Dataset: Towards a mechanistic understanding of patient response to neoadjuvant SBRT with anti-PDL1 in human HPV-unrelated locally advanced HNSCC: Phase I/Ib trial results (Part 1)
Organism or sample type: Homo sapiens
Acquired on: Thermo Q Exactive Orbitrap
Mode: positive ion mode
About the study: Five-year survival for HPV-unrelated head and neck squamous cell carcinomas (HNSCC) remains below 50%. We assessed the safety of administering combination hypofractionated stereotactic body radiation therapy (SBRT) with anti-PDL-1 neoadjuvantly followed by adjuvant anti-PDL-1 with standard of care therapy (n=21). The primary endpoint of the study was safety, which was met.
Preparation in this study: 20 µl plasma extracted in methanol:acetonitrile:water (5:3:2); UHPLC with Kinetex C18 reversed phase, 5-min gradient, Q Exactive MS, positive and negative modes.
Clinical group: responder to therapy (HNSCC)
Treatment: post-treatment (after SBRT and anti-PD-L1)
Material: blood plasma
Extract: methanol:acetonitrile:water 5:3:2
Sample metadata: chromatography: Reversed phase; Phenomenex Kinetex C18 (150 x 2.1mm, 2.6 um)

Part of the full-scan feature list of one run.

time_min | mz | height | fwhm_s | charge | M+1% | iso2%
0.61 | 736.856 | 2.4e6 | 2 | - | - | -
0.61 | 378.900 | 2.2e6 | 2 | 1 | 7 | 7
0.61 | 668.869 | 2.1e6 | 2 | 1 | 10 | -
0.61 | 974.812 | 2.0e6 | 2 | - | - | -
0.61 | 804.843 | 1.8e6 | 2 | 1 | 14 | -
0.61 | 514.875 | 1.4e6 | 2 | - | - | -
0.61 | 872.831 | 1.3e6 | 2 | - | - | -
0.61 | 582.862 | 1.3e6 | 2 | 1 | 10 | -
0.61 | 270.977 | 1.2e6 | 3 | 1 | 8 | -
0.61 | 650.849 | 1.0e6 | 2 | 1 | 15 | -
0.61 | 710.849 | 9.0e5 | 2 | - | - | -
0.61 | 718.836 | 8.9e5 | 2 | 1 | 15 | 9
0.61 | 940.818 | 8.0e5 | 2 | - | - | -
0.61 | 786.824 | 8.0e5 | 2 | 1 | 17 | -
0.61 | 778.836 | 7.8e5 | 2 | 1 | 22 | -
0.61 | 600.881 | 7.6e5 | 2 | - | - | -
0.61 | 744.843 | 7.2e5 | 2 | 1 | 24 | -
0.61 | 676.856 | 6.9e5 | 2 | - | - | -
0.61 | 812.830 | 6.7e5 | 2 | 1 | 22 | -
0.61 | 177.061 | 6.3e5 | 3 | - | - | -
0.61 | 854.811 | 5.9e5 | 2 | - | - | -
0.61 | 880.817 | 5.8e5 | 2 | - | - | -
0.61 | 846.824 | 5.2e5 | 2 | - | - | -
0.61 | 839.339 | 5.0e5 | 2 | - | - | -
0.61 | 771.351 | 4.9e5 | 2 | - | - | -
0.61 | 805.345 | 4.7e5 | 1 | 2 | 53 | -
0.61 | 669.370 | 4.3e5 | 2 | 2 | 48 | -
0.61 | 914.811 | 4.3e5 | 2 | - | - | -
0.61 | 178.058 | 4.1e5 | 3 | - | - | -
0.61 | 642.862 | 3.9e5 | 2 | - | - | -
0.61 | 241.104 | 3.6e5 | 5 | - | - | -
0.61 | 189.160 | 3.6e5 | 2 | - | - | -
0.61 | 922.798 | 3.5e5 | 2 | - | - | -
0.61 | 485.112 | 3.4e5 | 5 | 1 | 37 | -
0.62 | 90.977 | 5.5e7 | 3 | 1 | 1 | -
0.62 | 242.925 | 8.7e6 | 2 | 1 | 4 | 8
0.62 | 174.938 | 1.4e6 | 2 | - | - | -
0.62 | 106.951 | 1.4e6 | 2 | - | - | -
0.62 | 310.912 | 1.1e6 | 2 | - | - | -
0.62 | 765.835 | 3.4e5 | 1 | - | - | -
0.62 | 327.015 | 2.0e6 | 2 | 1 | 7 | -
0.62 | 556.859 | 1.3e6 | 1 | - | - | -
0.62 | 624.846 | 1.0e6 | 1 | - | - | -
0.62 | 692.834 | 9.4e5 | 1 | - | - | -
0.62 | 255.978 | 8.6e5 | 2 | - | - | -
0.62 | 760.821 | 8.0e5 | 1 | - | - | -
0.62 | 395.002 | 6.8e5 | 1 | - | - | -
0.62 | 828.808 | 6.0e5 | 1 | - | - | -
0.62 | 462.989 | 5.7e5 | 1 | - | - | -
0.62 | 530.977 | 5.2e5 | 1 | - | - | -
0.62 | 490.868 | 4.8e5 | 1 | - | - | -
0.62 | 285.988 | 4.4e5 | 2 | - | - | -
0.62 | 896.795 | 4.1e5 | 1 | - | - | -
0.62 | 105.043 | 4.0e5 | 4 | - | - | -
0.62 | 626.843 | 3.4e5 | 1 | - | - | -
0.63 | 104.107 | 2.8e7 | 1 | 1 | 6 | -
0.63 | 216.923 | 9.2e6 | 1 | - | - | -
0.63 | 219.026 | 3.7e6 | 1 | 1 | 7 | 8
0.63 | 218.920 | 2.9e6 | 1 | - | - | -
0.63 | 352.897 | 2.7e6 | 1 | - | - | -
0.63 | 420.884 | 2.4e6 | 2 | - | - | -
0.63 | 134.019 | 1.8e6 | 1 | - | - | -
0.63 | 165.013 | 1.8e6 | 2 | - | - | -
0.63 | 488.872 | 1.7e6 | 1 | - | - | -
0.63 | 150.014 | 1.3e6 | 2 | - | - | -
0.63 | 120.003 | 1.0e6 | 2 | - | - | -
0.63 | 269.993 | 9.7e5 | 2 | - | - | -
0.63 | 259.027 | 9.5e5 | 2 | - | - | -
0.63 | 284.910 | 9.4e5 | 1 | - | - | -
0.63 | 233.001 | 9.3e5 | 2 | - | - | -
0.63 | 232.896 | 8.7e5 | 1 | - | - | -
0.63 | 422.881 | 7.8e5 | 1 | - | - | -
0.63 | 354.894 | 7.5e5 | 1 | - | - | -
0.63 | 361.009 | 7.2e5 | 2 | - | - | -
0.63 | 339.027 | 6.5e5 | 2 | - | - | -
0.63 | 410.856 | 6.5e5 | 1 | - | - | -
0.63 | 281.993 | 5.5e5 | 1 | - | - | -
0.63 | 300.004 | 5.5e5 | 1 | - | - | -
0.63 | 428.996 | 5.5e5 | 1 | - | - | -
0.63 | 172.980 | 5.0e5 | 2 | - | - | -
0.63 | 200.068 | 4.9e5 | 1 | - | - | -
0.63 | 496.984 | 4.1e5 | 1 | - | - | -
0.63 | 240.967 | 4.0e5 | 1 | - | - | -
0.63 | 164.128 | 3.8e5 | 1 | - | - | -
0.63 | 234.894 | 3.6e5 | 1 | - | - | -
0.63 | 280.092 | 3.3e5 | 2 | - | - | -
0.63 | 203.052 | 7.4e7 | 2 | 1 | 7 | 1
0.63 | 162.112 | 5.7e7 | 1 | 1 | 7 | -
0.63 | 114.066 | 3.0e7 | 2 | 1 | 4 | -
0.63 | 225.034 | 9.9e6 | 2 | 1 | 7 | -
0.63 | 147.076 | 9.4e6 | 4 | 1 | 6 | -
0.63 | 184.094 | 8.9e6 | 1 | 1 | 7 | -
0.63 | 191.040 | 8.7e6 | 2 | 1 | 5 | -
0.63 | 90.056 | 7.6e6 | 2 | 1 | 3 | -
0.63 | 383.115 | 7.1e6 | 2 | 1 | 13 | 3
0.63 | 169.058 | 5.9e6 | 3 | 1 | 5 | -
0.63 | 136.048 | 5.2e6 | 1 | - | - | -
0.63 | 80.949 | 4.5e6 | 4 | - | - | -
0.63 | 76.076 | 4.5e6 | 1 | - | - | -
0.63 | 244.079 | 3.1e6 | 2 | 1 | 9 | -
